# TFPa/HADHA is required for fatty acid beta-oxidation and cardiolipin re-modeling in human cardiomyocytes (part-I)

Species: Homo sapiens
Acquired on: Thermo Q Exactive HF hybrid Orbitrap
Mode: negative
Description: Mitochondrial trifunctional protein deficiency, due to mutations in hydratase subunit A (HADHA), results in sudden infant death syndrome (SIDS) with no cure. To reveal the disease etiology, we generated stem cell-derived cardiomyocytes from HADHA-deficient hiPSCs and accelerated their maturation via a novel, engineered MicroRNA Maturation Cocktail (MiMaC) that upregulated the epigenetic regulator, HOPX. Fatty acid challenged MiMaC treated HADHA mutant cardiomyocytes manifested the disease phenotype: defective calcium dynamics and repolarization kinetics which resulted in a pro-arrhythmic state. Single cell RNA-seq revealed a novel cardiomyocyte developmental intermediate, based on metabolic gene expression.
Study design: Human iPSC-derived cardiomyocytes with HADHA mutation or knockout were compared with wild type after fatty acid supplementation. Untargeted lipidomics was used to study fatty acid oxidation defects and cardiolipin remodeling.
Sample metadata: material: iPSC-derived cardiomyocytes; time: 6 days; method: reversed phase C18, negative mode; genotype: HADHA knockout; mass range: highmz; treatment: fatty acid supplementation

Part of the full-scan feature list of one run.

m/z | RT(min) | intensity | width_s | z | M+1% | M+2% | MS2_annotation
1500.004 | 0.62 | 1.5e5 | 1 | 1 | 92 | 49 |
1813.719 | 3.33 | 1.2e6 | 2 | 1 | 119 | 74 |
1827.733 | 3.33 | 8.0e5 | 2 | 1 | 121 | 108 |
1455.526 | 3.33 | 3.2e5 | 2 | 1 | 84 | 41 |
1213.552 | 3.34 | 2.1e5 | 2 | 1 | 87 | 37 |
1832.720 | 3.35 | 2.1e5 | 3 | - | - | - |
1803.690 | 3.35 | 5.1e5 | 3 | 1 | 116 | 104 |
1537.998 | 3.58 | 1.6e5 | 2 | 1 | 97 | 47 |
1559.981 | 3.58 | 1.4e5 | 2 | 1 | 93 | 67 |
1589.017 | 3.58 | 3.9e5 | 2 | - | - | - |
1609.996 | 3.58 | 3.3e5 | 2 | 1 | 97 | - |
1588.014 | 3.59 | 4.3e5 | 2 | - | - | - |
1612.008 | 3.62 | 2.1e5 | 2 | 1 | 100 | - |
1590.025 | 3.62 | 6.4e5 | 1 | 1 | 88 | 46 |
1585.992 | 3.62 | 3.7e5 | 3 | 1 | 84 | - |
1540.013 | 3.63 | 4.8e6 | 2 | 1 | 94 | 47 |
1561.994 | 3.63 | 1.3e6 | 2 | 1 | 96 | - |
1644.001 | 3.63 | 1.8e5 | 2 | 1 | 101 | 55 |
1233.712 | 3.77 | 7.2e5 | 2 | 1 | 67 | 27 |
1209.669 | 3.77 | 2.3e5 | 2 | 1 | 72 | 57 |
1219.697 | 3.77 | 1.7e5 | 2 | 1 | 67 | 26 |
1255.694 | 3.77 | 1.4e5 | 2 | 1 | 68 | 28 |
1315.717 | 3.77 | 1.4e5 | 2 | 1 | 67 | 26 |
1492.013 | 3.84 | 4.1e5 | 2 | 1 | 86 | 42 |
1513.994 | 3.84 | 2.2e5 | 2 | 1 | 86 | 52 |
1542.029 | 3.84 | 8.8e5 | 2 | 1 | 92 | 47 |
1564.011 | 3.84 | 4.7e5 | 2 | 1 | 92 | - |
1592.044 | 3.85 | 6.3e5 | 2 | 1 | 95 | - |
1614.026 | 3.85 | 3.1e5 | 2 | 1 | 103 | - |
1590.021 | 3.89 | 3.3e5 | 4 | 1 | 94 | - |
1616.039 | 3.89 | 2.6e5 | 2 | 1 | 98 | 97 |
1594.057 | 3.90 | 1.5e6 | 2 | 1 | 92 | 50 |
1518.028 | 3.90 | 6.6e5 | 2 | - | - | - |
1544.043 | 3.91 | 2.6e7 | 2 | 1 | 93 | 47 |
1566.023 | 3.91 | 2.4e6 | 3 | 1 | 92 | - |
1519.031 | 3.91 | 5.9e5 | 2 | 1 | 51 | - |
1648.030 | 3.91 | 3.3e5 | 3 | 1 | 89 | 49 |
1544.810 | 3.91 | 1.7e5 | 2 | - | - | - |
1544.280 | 3.91 | 1.6e5 | 2 | 1 | 101 | 47 |
1642.016 | 3.91 | 1.5e5 | 2 | 1 | 83 | 40 |
1580.028 | 3.91 | 2.3e5 | 2 | 1 | 90 | - |
1652.026 | 3.95 | 4.9e5 | 3 | 1 | 98 | 79 |
1630.043 | 3.97 | 2.2e6 | 2 | 1 | 96 | 50 |
1666.029 | 3.97 | 2.3e5 | 2 | 1 | 93 | - |
1716.045 | 3.97 | 3.8e6 | 2 | 1 | 101 | 55 |
1738.025 | 3.97 | 1.2e6 | 2 | 1 | 99 | 55 |
1570.057 | 3.97 | 4.7e5 | 2 | 1 | 91 | 45 |
1820.028 | 3.97 | 2.1e5 | 2 | 1 | 100 | 59 |
1680.058 | 3.97 | 2.0e5 | 5 | 1 | 79 | - |
1678.040 | 3.99 | 1.6e5 | 4 | 1 | 91 | - |
1714.025 | 3.99 | 1.5e5 | 2 | 1 | 91 | - |
1742.057 | 3.99 | 9.7e5 | 3 | 1 | 96 | 54 |
1764.040 | 3.99 | 3.9e5 | 2 | 1 | 100 | 58 |
1692.043 | 3.99 | 3.5e5 | 4 | 1 | 96 | - |
1718.059 | 4.02 | 2.2e6 | 2 | 1 | 96 | 53 |
1656.059 | 4.02 | 8.0e5 | 5 | 1 | 95 | 56 |
1632.057 | 4.02 | 5.5e5 | 2 | 1 | 94 | 51 |
1741.043 | 4.02 | 3.6e5 | 3 | - | - | - |
1668.043 | 4.02 | 3.4e5 | 2 | 1 | 73 | 38 |
1872.058 | 4.02 | 1.9e5 | 3 | - | - | - |
1606.039 | 4.02 | 1.9e5 | 3 | 1 | 82 | 42 |
1768.075 | 4.02 | 6.4e6 | 2 | 1 | 105 | 58 |
1682.075 | 4.02 | 3.7e6 | 2 | 1 | 99 | 53 |
1706.072 | 4.02 | 7.6e5 | 2 | 1 | 95 | 53 |
1620.073 | 4.02 | 4.0e5 | 2 | 1 | 95 | 56 |
1596.073 | 4.03 | 1.3e6 | 2 | 1 | 95 | 48 |
1790.055 | 4.03 | 1.3e6 | 3 | 1 | 105 | 57 |
1704.056 | 4.04 | 3.2e5 | 3 | 1 | 95 | - |
1794.082 | 4.04 | 2.7e5 | 2 | 1 | 92 | 42 |
1694.054 | 4.04 | 2.4e5 | 5 | 1 | 45 | 22 |
1604.026 | 4.04 | 2.2e5 | 2 | 1 | 98 | - |
1873.061 | 4.04 | 2.1e5 | 3 | 1 | 69 | - |
1518.027 | 4.04 | 1.4e5 | 2 | 1 | 85 | 43 |
1558.069 | 4.04 | 2.4e5 | 2 | 1 | 98 | 54 |
1745.078 | 4.05 | 2.8e5 | 3 | - | - | - |
1746.083 | 4.06 | 1.5e5 | 2 | 1 | 41 | 17 |
1721.080 | 4.08 | 2.3e5 | 2 | 1 | 57 | 24 |
1496.043 | 4.15 | 2.4e5 | 2 | 1 | 76 | 37 |
1608.058 | 4.15 | 1.8e5 | 2 | 1 | 83 | 45 |
1448.070 | 4.16 | 1.4e5 | 2 | 1 | 84 | 39 |
1518.023 | 4.16 | 1.4e5 | 2 | 1 | 77 | 43 |
1660.091 | 4.21 | 9.9e5 | 2 | 1 | 97 | 51 |
1522.059 | 4.21 | 5.0e5 | 2 | 1 | 87 | 45 |
1546.058 | 4.21 | 4.7e5 | 2 | 1 | 94 | - |
1261.740 | 4.21 | 4.1e5 | 3 | 1 | 71 | 29 |
1682.072 | 4.21 | 3.3e5 | 2 | 1 | 93 | 61 |
1976.256 | 4.21 | 1.6e5 | 2 | 1 | 106 | 73 |
1634.075 | 4.21 | 1.4e5 | 7 | 1 | 96 | - |
1572.065 | 4.22 | 6.7e5 | 3 | 1 | 64 | 28 |
1954.275 | 4.22 | 2.8e5 | 2 | 1 | 104 | 66 |
1598.089 | 4.22 | 1.4e5 | 3 | - | - | - |
1548.074 | 4.23 | 8.7e6 | 2 | 1 | 91 | 45 |
1570.055 | 4.23 | 1.0e6 | 3 | 1 | 95 | - |
1644.096 | 4.23 | 2.9e5 | 2 | 1 | 96 | 55 |
1652.062 | 4.23 | 1.4e5 | 3 | 1 | 89 | 56 |
1599.093 | 4.23 | 1.4e5 | 2 | 1 | 55 | 23 |
1241.738 | 4.25 | 2.7e5 | 3 | 1 | 67 | 25 |
1772.107 | 4.34 | 1.4e5 | 2 | - | - | - |
1693.049 | 4.35 | 1.8e5 | 3 | - | - | - |
1564.059 | 4.36 | 2.2e5 | 3 | - | - | - |
1565.064 | 4.37 | 5.9e5 | 3 | 1 | 78 | 38 |
1671.070 | 4.37 | 3.5e5 | 3 | - | - | - |
1225.743 | 4.37 | 2.6e6 | 3 | 1 | 69 | 27 |
1285.764 | 4.37 | 1.1e6 | 3 | 1 | 74 | 30 |
1672.075 | 4.37 | 7.1e5 | 3 | 1 | 75 | 38 |
1261.719 | 4.37 | 6.0e5 | 3 | 1 | 69 | 58 |
1271.748 | 4.37 | 3.6e5 | 3 | 1 | 65 | 28 |
1694.055 | 4.37 | 2.9e5 | 3 | 1 | 78 | 42 |
1288.734 | 4.37 | 2.1e5 | 3 | 1 | 66 | 27 |
1744.071 | 4.39 | 3.5e5 | 2 | 1 | 91 | 51 |
1615.080 | 4.39 | 4.3e5 | 4 | 1 | 96 | 52 |
1697.082 | 4.39 | 1.8e5 | 5 | - | - | - |
1699.091 | 4.39 | 1.5e5 | 3 | 1 | 51 | 19 |
1722.091 | 4.39 | 2.7e6 | 2 | 1 | 99 | 55 |
1721.085 | 4.39 | 4.7e5 | 2 | - | - | - |
1794.086 | 4.40 | 9.5e5 | 4 | 1 | 106 | 58 |
1686.106 | 4.40 | 8.1e5 | 3 | 1 | 97 | 56 |
1772.106 | 4.42 | 5.6e7 | 3 | 1 | 104 | 58 |
1608.058 | 4.42 | 7.0e6 | 3 | 1 | 97 | 47 |
1748.106 | 4.42 | 3.6e6 | 4 | 1 | 104 | 61 |
1647.070 | 4.42 | 8.0e5 | 5 | 1 | 121 | - |
1558.023 | 4.42 | 3.9e5 | 4 | 1 | 79 | - |
1772.396 | 4.42 | 3.6e5 | 3 | 1 | 89 | 47 |
1771.811 | 4.42 | 3.3e5 | 3 | 1 | 99 | - |
1712.121 | 4.42 | 3.3e5 | 5 | 1 | 103 | 55 |
1773.336 | 4.42 | 3.3e5 | 1 | 1 | 61 | - |
1770.087 | 4.42 | 2.7e5 | 4 | 1 | 109 | - |
1211.741 | 4.42 | 2.6e5 | 3 | 1 | 69 | 38 |
1773.484 | 4.42 | 2.3e5 | 2 | 1 | 68 | 32 |
1684.089 | 4.42 | 1.7e5 | 4 | 1 | 122 | - |
1658.075 | 4.42 | 1.6e5 | 3 | 1 | 107 | - |
1582.021 | 4.42 | 1.5e5 | 4 | 1 | 82 | - |
1771.729 | 4.43 | 1.4e5 | 3 | 1 | 83 | - |
1444.011 | 4.44 | 3.6e5 | 3 | 1 | 89 | 42 |
1798.118 | 4.45 | 1.3e6 | 3 | 1 | 108 | 63 |
1604.114 | 4.45 | 2.2e5 | 3 | 1 | 98 | 50 |
1584.053 | 4.45 | 3.1e5 | 4 | - | - | - |
1634.074 | 4.46 | 5.4e6 | 2 | 1 | 94 | 50 |
1470.027 | 4.46 | 1.1e6 | 2 | 1 | 84 | 45 |
1697.084 | 4.46 | 8.4e5 | 2 | 1 | 103 | - |
1665.095 | 4.46 | 5.8e5 | 2 | 1 | 95 | 59 |
1641.096 | 4.46 | 4.3e5 | 4 | 1 | 105 | - |
1691.113 | 4.46 | 4.0e5 | 2 | 1 | 114 | 72 |
1660.090 | 4.46 | 3.0e5 | 3 | 1 | 104 | 59 |
1591.077 | 4.48 | 2.1e5 | 3 | - | - | - |
1496.044 | 4.49 | 9.7e6 | 2 | 1 | 88 | 42 | C80H153O20P2-
1611.077 | 4.49 | 2.0e6 | 3 | 1 | 55 | 22 |
1559.053 | 4.49 | 9.5e5 | 3 | 1 | 88 | 47 |
1574.089 | 4.49 | 6.1e5 | 3 | 1 | 89 | 49 |
1673.084 | 4.49 | 5.6e5 | 4 | - | - | - |
1616.089 | 4.49 | 4.2e5 | 4 | 1 | 123 | - |
1535.053 | 4.49 | 3.4e5 | 5 | 1 | 93 | 48 |
1643.109 | 4.49 | 3.3e5 | 7 | 1 | 51 | - |
1566.074 | 4.49 | 3.1e5 | 4 | 1 | 104 | - |
1590.072 | 4.49 | 2.6e5 | 3 | - | - | - |
1622.058 | 4.49 | 2.5e5 | 4 | 1 | 124 | - |
1726.113 | 4.49 | 2.5e5 | 3 | 1 | 42 | 12 |
1553.080 | 4.49 | 2.4e5 | 3 | 1 | 100 | 52 |
1509.037 | 4.49 | 2.4e5 | 4 | 1 | 91 | 53 |
1527.063 | 4.49 | 2.4e5 | 3 | 1 | 93 | - |
1503.064 | 4.49 | 2.4e5 | 3 | 1 | 92 | 36 |
1581.025 | 4.49 | 1.5e5 | 3 | - | - | - |
1419.990 | 4.49 | 1.4e5 | 4 | 1 | 86 | 63 |
1585.068 | 4.51 | 1.1e6 | 3 | 1 | 94 | 52 |
1674.092 | 4.51 | 7.1e5 | 5 | 1 | 85 | 45 |
1699.097 | 4.51 | 6.3e5 | 5 | 1 | 92 | 46 |
1649.083 | 4.51 | 5.4e5 | 4 | 1 | 63 | 29 |
1607.047 | 4.51 | 1.9e5 | 3 | - | - | - |
1599.068 | 4.52 | 2.4e5 | 6 | - | - | - |
1670.050 | 4.52 | 1.4e5 | 3 | 1 | 117 | 85 |
1696.073 | 4.52 | 2.3e5 | 4 | - | - | - |
1624.077 | 4.54 | 4.2e5 | 4 | 1 | 99 | 56 |
1598.062 | 4.54 | 2.5e5 | 6 | - | - | - |
1542.074 | 4.54 | 1.9e5 | 3 | 1 | 98 | - |
1646.049 | 4.54 | 1.7e5 | 3 | - | - | - |
1618.108 | 4.54 | 5.7e5 | 2 | 1 | 85 | 47 |
1592.088 | 4.54 | 4.7e5 | 6 | 1 | 79 | 44 |
1640.093 | 4.54 | 1.6e5 | 3 | - | - | - |
1600.072 | 4.54 | 1.4e5 | 7 | - | - | - |
1568.091 | 4.55 | 9.1e5 | 3 | 1 | 92 | 49 |
1590.071 | 4.55 | 3.0e5 | 3 | 1 | 96 | - |
1622.143 | 4.55 | 2.5e5 | 2 | 1 | 94 | - |
1608.128 | 4.56 | 1.6e5 | 2 | - | - | - |
1609.132 | 4.56 | 1.5e5 | 2 | 1 | 52 | - |
1544.072 | 4.57 | 1.8e5 | 3 | 1 | 80 | 33 |
1555.095 | 4.57 | 1.5e5 | 3 | 1 | 89 | 47 |
1562.079 | 4.59 | 1.4e5 | 3 | 1 | 50 | - |
1511.074 | 4.59 | 1.7e5 | 2 | 1 | 101 | - |
1543.150 | 4.59 | 2.6e5 | 2 | 1 | 89 | 45 |
1529.132 | 4.59 | 1.5e5 | 2 | 1 | 92 | 45 |
1489.096 | 4.60 | 7.2e5 | 2 | 1 | 89 | 69 |
1476.101 | 4.60 | 4.3e5 | 5 | 1 | 96 | - |
1539.112 | 4.60 | 3.4e5 | 3 | 1 | 85 | 46 |
1532.137 | 4.60 | 3.3e5 | 5 | - | - | - |
1472.120 | 4.60 | 2.0e5 | 4 | 1 | 66 | - |
1534.145 | 4.60 | 1.4e5 | 5 | - | - | - |
1446.613 | 4.61 | 1.7e5 | 3 | 2 | 207 | - |
1799.400 | 4.61 | 1.5e5 | 3 | 1 | 46 | - |
1798.898 | 4.61 | 2.0e5 | 3 | 1 | 48 | 15 |
1533.140 | 4.61 | 3.1e5 | 5 | - | - | - |
1472.622 | 4.61 | 1.4e5 | 4 | 1 | 54 | 19 |
1464.150 | 4.62 | 4.3e6 | 3 | 1 | 90 | 43 |
1450.134 | 4.62 | 1.6e6 | 4 | 1 | 89 | 43 |
1546.154 | 4.62 | 2.8e5 | 5 | 1 | 91 | 42 |
1504.117 | 4.62 | 2.1e5 | 4 | - | - | - |
1517.127 | 4.63 | 6.0e5 | 5 | 1 | 93 | 51 |
1478.109 | 4.63 | 3.0e5 | 5 | 1 | 69 | 27 |
1590.132 | 4.65 | 1.1e6 | 3 | 1 | 96 | 48 |
1440.107 | 4.65 | 2.2e5 | 4 | 1 | 104 | - |
1503.112 | 4.65 | 2.1e5 | 4 | - | - | - |
1505.123 | 4.65 | 1.5e5 | 4 | 1 | 49 | 22 |
1442.100 | 4.66 | 2.1e5 | 5 | 1 | 58 | - |
1672.138 | 4.66 | 1.4e5 | 2 | 1 | 94 | 54 |
1515.113 | 4.68 | 5.2e5 | 2 | 1 | 89 | - |
1537.091 | 4.68 | 1.8e5 | 2 | 1 | 96 | - |
1701.117 | 4.69 | 2.1e5 | 2 | 1 | 97 | 53 |
1626.095 | 4.69 | 5.3e5 | 2 | 1 | 99 | 52 |
1594.102 | 4.69 | 2.9e5 | 2 | 1 | 84 | 42 |
1568.087 | 4.69 | 2.2e5 | 2 | 1 | 90 | 65 |
1648.076 | 4.69 | 2.0e5 | 2 | 1 | 102 | - |
1618.105 | 4.69 | 1.9e5 | 2 | 1 | 92 | 76 |
1593.092 | 4.69 | 1.7e5 | 2 | - | - | - |
1518.074 | 4.70 | 9.8e5 | 3 | 1 | 91 | 56 |
1543.060 | 4.70 | 2.0e5 | 4 | - | - | - |
1456.060 | 4.72 | 3.4e5 | 3 | 1 | 82 | 39 |
1470.076 | 4.73 | 1.2e6 | 3 | 1 | 87 | 41 |
1207.769 | 4.73 | 1.1e6 | 3 | 1 | 71 | 28 |
1540.053 | 4.73 | 9.3e5 | 3 | 1 | 84 | 51 |
1233.784 | 4.73 | 6.8e5 | 3 | 1 | 69 | 29 |
1493.133 | 4.73 | 3.9e5 | 3 | 1 | 94 | 45 |
1467.117 | 4.73 | 1.4e5 | 4 | - | - | - |
1528.107 | 4.73 | 1.4e5 | 3 | - | - | - |
1563.109 | 4.74 | 2.0e5 | 3 | 1 | 77 | 40 |
1497.095 | 4.76 | 1.4e5 | 2 | - | - | - |
1566.066 | 4.76 | 2.5e5 | 2 | 1 | 93 | 71 |
1496.090 | 4.76 | 1.5e5 | 2 | - | - | - |
1544.089 | 4.77 | 3.3e5 | 3 | 1 | 89 | 53 |
1522.107 | 4.78 | 4.1e5 | 3 | 1 | 98 | 51 |
1259.799 | 4.78 | 3.9e5 | 3 | 1 | 73 | 32 |
1701.115 | 4.78 | 3.9e5 | 2 | 1 | 98 | 52 |
1508.092 | 4.78 | 2.7e5 | 3 | 1 | 87 | 42 |
1645.128 | 4.78 | 1.7e5 | 2 | 1 | 98 | 53 |
1798.118 | 4.78 | 1.4e5 | 2 | - | - | - |
1619.111 | 4.79 | 1.5e6 | 3 | 1 | 98 | 54 |
1799.121 | 4.79 | 1.4e5 | 2 | 1 | 65 | - |
1776.137 | 4.80 | 8.4e5 | 2 | 1 | 100 | 59 |
1609.065 | 4.80 | 2.1e5 | 1 | 1 | 100 | 54 |
1802.151 | 4.80 | 1.8e5 | 2 | 1 | 97 | 60 |
1452.043 | 4.81 | 3.7e5 | 2 | 1 | 91 | 44 |
1669.127 | 4.81 | 1.1e6 | 2 | 1 | 101 | 55 |
1502.059 | 4.82 | 7.0e5 | 3 | 1 | 94 | 50 |
1608.122 | 4.84 | 1.2e6 | 3 | 1 | 100 | 52 |
1545.166 | 4.84 | 1.8e5 | 3 | 1 | 89 | 40 |
1622.136 | 4.85 | 4.0e6 | 3 | 1 | 95 | 51 |
1572.121 | 4.85 | 1.8e6 | 4 | 1 | 92 | - |
1558.106 | 4.85 | 5.6e5 | 5 | 1 | 94 | - |
1594.104 | 4.85 | 2.1e5 | 5 | - | - | - |
1528.074 | 4.87 | 4.3e5 | 3 | 1 | 99 | 51 |
1595.109 | 4.87 | 2.4e5 | 4 | - | - | - |
1648.151 | 4.87 | 6.4e5 | 3 | 1 | 92 | 53 |
1570.101 | 4.88 | 3.6e5 | 4 | 1 | 91 | - |
1634.137 | 4.88 | 2.3e5 | 3 | 1 | 98 | 52 |
1478.058 | 4.88 | 2.0e5 | 3 | 1 | 92 | 51 |
1645.126 | 4.88 | 1.6e5 | 2 | - | - | - |
1646.134 | 4.88 | 3.5e5 | 2 | 1 | 87 | - |
1598.135 | 4.89 | 1.1e6 | 2 | 1 | 87 | 46 |
1596.118 | 4.89 | 4.9e5 | 5 | 1 | 89 | - |
1584.121 | 4.89 | 3.7e5 | 2 | 1 | 93 | 47 |
1674.168 | 4.89 | 3.0e5 | 2 | 1 | 98 | 57 |
1554.089 | 4.89 | 2.0e5 | 2 | 1 | 98 | 52 |
1534.103 | 4.89 | 2.3e5 | 2 | 1 | 97 | 47 |
1611.140 | 4.91 | 4.5e5 | 3 | 1 | 53 | 22 |
1624.152 | 4.91 | 1.8e6 | 3 | 1 | 104 | 54 |
1504.074 | 4.91 | 3.4e5 | 3 | 1 | 93 | 47 |
1551.116 | 4.91 | 1.4e5 | 5 | 1 | 48 | - |
1560.122 | 4.92 | 1.7e6 | 4 | 1 | 95 | 48 |
1577.146 | 4.92 | 1.3e6 | 3 | 1 | 29 | 7 |
1656.141 | 4.92 | 1.6e5 | 4 | 1 | 103 | 57 |
1574.137 | 4.93 | 7.1e6 | 3 | 1 | 96 | 49 |
1908.889 | 4.94 | 3.0e5 | 2 | 2 | 212 | - |
1546.106 | 4.96 | 2.5e6 | 3 | 1 | 93 | - |
1496.070 | 4.96 | 1.5e6 | 3 | 1 | 96 | 45 |
1507.095 | 4.96 | 1.2e6 | 2 | 1 | 96 | 46 |
1253.773 | 4.96 | 4.9e5 | 4 | 1 | 70 | 28 |
1313.794 | 4.96 | 2.5e5 | 4 | 1 | 73 | 31 |
1568.088 | 4.96 | 1.4e5 | 2 | 1 | 102 | - |
1922.902 | 4.96 | 1.4e5 | 2 | 1 | 50 | 10 |
1490.052 | 4.97 | 3.4e5 | 3 | - | - | - |
1528.060 | 4.97 | 2.8e5 | 3 | 1 | 86 | - |
1500.075 | 4.98 | 4.6e6 | 2 | 1 | 88 | 43 |
1600.153 | 4.98 | 9.0e5 | 3 | 1 | 95 | 48 |
1489.048 | 4.98 | 4.0e5 | 3 | - | - | - |
1586.137 | 4.98 | 3.2e5 | 3 | 1 | 97 | 47 |
1578.088 | 4.98 | 3.2e5 | 6 | 1 | 96 | - |
1491.056 | 4.98 | 2.1e5 | 3 | 1 | 40 | - |
1533.112 | 4.99 | 1.3e6 | 3 | 1 | 93 | 49 |
1539.084 | 4.99 | 1.1e6 | 3 | 1 | 93 | 45 |
1522.086 | 4.99 | 9.6e5 | 5 | 1 | 89 | - |
1572.121 | 4.99 | 2.0e6 | 3 | 1 | 96 | - |
1548.101 | 5.01 | 3.2e6 | 3 | 1 | 97 | 50 |
1626.168 | 5.01 | 1.7e6 | 3 | 1 | 99 | 53 |
1515.064 | 5.01 | 8.1e5 | 2 | 1 | 92 | 48 |
1612.152 | 5.01 | 6.4e5 | 3 | 1 | 93 | 51 |
1526.092 | 5.01 | 4.0e5 | 3 | 1 | 80 | 41 |
1594.104 | 5.01 | 1.8e5 | 4 | - | - | - |
1554.074 | 5.03 | 1.0e6 | 3 | 1 | 94 | - |
1279.827 | 5.03 | 2.6e5 | 3 | 1 | 72 | - |
1543.086 | 5.03 | 1.5e5 | 3 | - | - | - |
1630.100 | 5.03 | 1.4e5 | 4 | 1 | 111 | 61 |
1542.086 | 5.03 | 2.7e5 | 5 | - | - | - |
1530.055 | 5.04 | 2.0e6 | 3 | 1 | 98 | 49 |
1480.039 | 5.05 | 8.5e5 | 2 | 1 | 93 | 45 |
1556.078 | 5.05 | 7.5e5 | 3 | 1 | 60 | 27 |
1512.044 | 5.05 | 4.5e5 | 2 | 1 | 100 | 55 |
1580.094 | 5.05 | 2.7e5 | 5 | 1 | 81 | 47 |
1552.029 | 5.05 | 1.8e5 | 2 | 1 | 96 | - |
1604.107 | 5.05 | 1.6e5 | 8 | 1 | 78 | - |
1504.060 | 5.05 | 2.7e5 | 3 | 1 | 91 | - |
1472.071 | 5.05 | 1.4e5 | 3 | 1 | 92 | 47 |
1608.159 | 5.09 | 6.0e5 | 3 | 1 | 97 | 58 |
1498.085 | 5.09 | 4.4e5 | 6 | 1 | 94 | - |
1594.138 | 5.09 | 3.1e5 | 3 | 1 | 104 | - |
1576.131 | 5.09 | 2.2e5 | 3 | 1 | 53 | - |
1590.154 | 5.09 | 1.6e5 | 3 | 1 | 87 | 47 |
1626.169 | 5.09 | 7.6e5 | 3 | 1 | 103 | 58 |
1612.155 | 5.09 | 4.3e5 | 3 | 1 | 87 | 46 |
1506.088 | 5.11 | 4.7e5 | 3 | 1 | 95 | - |
1556.105 | 5.11 | 4.6e5 | 4 | 1 | 92 | - |
1622.150 | 5.11 | 1.5e5 | 7 | 1 | 86 | - |
1524.101 | 5.12 | 1.6e6 | 3 | 1 | 94 | 48 |
1558.119 | 5.12 | 2.3e5 | 7 | 1 | 46 | - |
1634.176 | 5.12 | 2.1e5 | 4 | 1 | 103 | - |
1606.125 | 5.12 | 1.5e5 | 6 | 1 | 87 | - |
1482.055 | 5.12 | 6.9e5 | 2 | 1 | 90 | 43 | C82H151N2O16P2-
1514.058 | 5.12 | 2.6e5 | 3 | 1 | 91 | 48 |
1551.120 | 5.14 | 3.3e5 | 3 | 1 | 45 | - |
1582.135 | 5.15 | 1.7e5 | 9 | - | - | - |
1599.142 | 5.15 | 2.1e5 | 7 | - | - | - |
1610.175 | 5.17 | 1.7e5 | 2 | 1 | 94 | - |
1636.188 | 5.17 | 1.5e5 | 3 | 1 | 95 | 75 |
1594.185 | 5.18 | 1.4e5 | 2 | 1 | 99 | - |
1490.098 | 5.20 | 1.5e6 | 2 | 1 | 98 | 49 |
1468.014 | 5.20 | 7.2e5 | 3 | 1 | 90 | 47 |
1512.063 | 5.20 | 4.4e5 | 4 | 1 | 93 | 68 |
1488.042 | 5.20 | 3.7e5 | 2 | 1 | 99 | - |
1276.019 | 5.20 | 1.8e5 | 2 | 1 | 86 | 38 |
1396.012 | 5.20 | 1.5e5 | 3 | - | - | - |
1464.043 | 5.23 | 5.1e5 | 2 | - | - | - |
1466.051 | 5.23 | 2.4e5 | 2 | - | - | - |
1985.329 | 5.23 | 1.5e5 | 4 | 1 | 146 | 74 |
1446.034 | 5.23 | 2.6e7 | 3 | 1 | 91 | 45 |
1516.110 | 5.23 | 8.9e5 | 3 | 1 | 98 | 50 |
1468.117 | 5.23 | 3.5e5 | 3 | 1 | 80 | 47 |
1369.053 | 5.23 | 2.2e5 | 4 | 1 | 97 | 52 |
1397.005 | 5.23 | 2.1e5 | 5 | 1 | 58 | 29 |
1446.246 | 5.23 | 1.7e5 | 3 | 1 | 94 | 48 |
1445.819 | 5.23 | 1.5e5 | 3 | 1 | 91 | 41 |
1453.112 | 5.24 | 6.6e6 | 3 | 1 | 91 | 44 |
1261.815 | 5.24 | 3.0e6 | 4 | 1 | 77 | 33 |
1536.126 | 5.24 | 1.6e5 | 4 | 1 | 41 | - |
1237.806 | 5.25 | 3.3e5 | 4 | 1 | 32 | 8 |
1495.025 | 5.25 | 1.8e5 | 3 | 1 | 63 | - |
1235.800 | 5.25 | 1.1e6 | 3 | 1 | 72 | - |
1506.089 | 5.25 | 5.2e5 | 5 | 1 | 99 | - |
1520.217 | 5.25 | 5.0e5 | 3 | 1 | 86 | 47 |
1542.127 | 5.25 | 3.4e5 | 3 | 1 | 99 | 49 |
1494.021 | 5.25 | 2.1e5 | 3 | - | - | - |
1472.049 | 5.26 | 1.8e7 | 3 | 1 | 92 | 46 |
1479.127 | 5.26 | 5.0e6 | 3 | 1 | 95 | 47 |
1532.105 | 5.26 | 1.3e6 | 3 | 1 | 96 | 47 |
1490.061 | 5.26 | 4.7e5 | 2 | 1 | 95 | - |
1564.094 | 5.26 | 3.6e5 | 3 | 1 | 117 | 45 |
1538.077 | 5.26 | 2.8e5 | 4 | 1 | 84 | 71 |
1571.175 | 5.26 | 2.6e5 | 3 | 1 | 94 | 108 |
1561.129 | 5.26 | 2.1e5 | 3 | 1 | 61 | 29 |
1467.108 | 5.26 | 1.7e5 | 2 | - | - | - |
1395.065 | 5.26 | 1.4e5 | 4 | - | - | - |
1209.736 | 5.26 | 1.3e5 | 3 | 1 | 73 | - |
1498.064 | 5.28 | 1.3e7 | 4 | 1 | 98 | 48 |
1558.119 | 5.28 | 7.2e5 | 3 | 1 | 95 | 49 |
1590.109 | 5.28 | 6.8e5 | 3 | 1 | 103 | 51 |
1516.074 | 5.28 | 6.4e5 | 3 | 1 | 98 | 52 |
1520.039 | 5.28 | 2.1e5 | 3 | 1 | 91 | 46 |
1492.115 | 5.28 | 1.8e5 | 3 | 1 | 91 | - |
1396.074 | 5.28 | 1.4e5 | 4 | 1 | 44 | - |
1457.079 | 5.29 | 2.6e5 | 5 | - | - | - |
1523.179 | 5.30 | 2.9e5 | 3 | 1 | 96 | 44 |
1482.091 | 5.30 | 6.2e6 | 3 | 1 | 93 | 45 |
1524.078 | 5.30 | 8.6e5 | 4 | 1 | 96 | - |
1574.135 | 5.30 | 4.2e5 | 4 | 1 | 95 | - |
1456.075 | 5.30 | 2.9e5 | 4 | - | - | - |
1348.077 | 5.30 | 2.6e5 | 3 | 1 | 83 | 39 |
1526.140 | 5.33 | 3.9e6 | 3 | 1 | 91 | 46 |
1448.049 | 5.33 | 6.6e5 | 3 | 1 | 97 | 45 |
1512.122 | 5.33 | 1.2e6 | 3 | 1 | 88 | 42 |
1602.166 | 5.33 | 1.9e5 | 5 | 1 | 89 | 49 |
1432.075 | 5.34 | 6.9e5 | 2 | 1 | 92 | 41 |
1508.106 | 5.35 | 8.1e5 | 8 | 1 | 88 | - |
1538.138 | 5.35 | 8.3e5 | 2 | 1 | 90 | 43 |
1552.153 | 5.36 | 2.5e6 | 2 | 1 | 97 | 47 |
